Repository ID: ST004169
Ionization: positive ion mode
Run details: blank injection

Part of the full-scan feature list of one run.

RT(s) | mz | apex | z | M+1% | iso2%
262 | 225.123 | 1.0e4 | - | - | -
264 | 140.045 | 2.0e4 | - | - | -
264 | 226.107 | 1.7e4 | - | - | -
264 | 167.093 | 1.3e4 | - | - | -
264 | 184.108 | 1.3e4 | - | - | -
264 | 134.092 | 1.3e4 | - | - | -
264 | 212.109 | 1.2e4 | - | - | -
264 | 182.118 | 1.1e4 | - | - | -
264 | 198.008 | 1.1e4 | - | - | -
264 | 196.001 | 9.9e3 | - | - | -
266 | 158.081 | 2.8e4 | - | - | -
266 | 162.076 | 1.2e4 | - | - | -
268 | 212.084 | 3.3e4 | - | - | -
268 | 185.627 | 3.0e4 | - | - | -
268 | 180.138 | 1.4e4 | - | - | -
268 | 107.061 | 1.3e4 | - | - | -
268 | 96.058 | 1.2e4 | - | - | -
268 | 172.129 | 1.1e4 | - | - | -
268 | 224.128 | 1.1e4 | - | - | -
268 | 278.248 | 1.0e4 | - | - | -
268 | 163.087 | 9.5e3 | - | - | -
268 | 196.118 | 8.9e3 | - | - | -
270 | 140.070 | 1.8e4 | - | - | -
270 | 103.131 | 1.3e4 | - | - | -
270 | 648.461 | 9.8e3 | - | - | -
272 | 106.087 | 9.6e4 | - | - | -
272 | 212.106 | 2.9e4 | - | - | -
272 | 378.359 | 1.3e4 | - | - | -
272 | 167.107 | 1.2e4 | - | - | -
272 | 137.046 | 1.2e4 | - | - | -
272 | 336.180 | 1.1e4 | - | - | -
276 | 144.040 | 1.0e4 | - | - | -
276 | 129.139 | 9.8e3 | - | - | -
278 | 166.086 | 2.9e4 | - | - | -
278 | 211.108 | 1.3e4 | - | - | -
278 | 182.081 | 1.0e4 | - | - | -
278 | 169.072 | 8.8e3 | - | - | -
280 | 153.051 | 4.4e4 | - | - | -
280 | 131.056 | 1.3e4 | - | - | -
280 | 216.099 | 1.3e4 | - | - | -
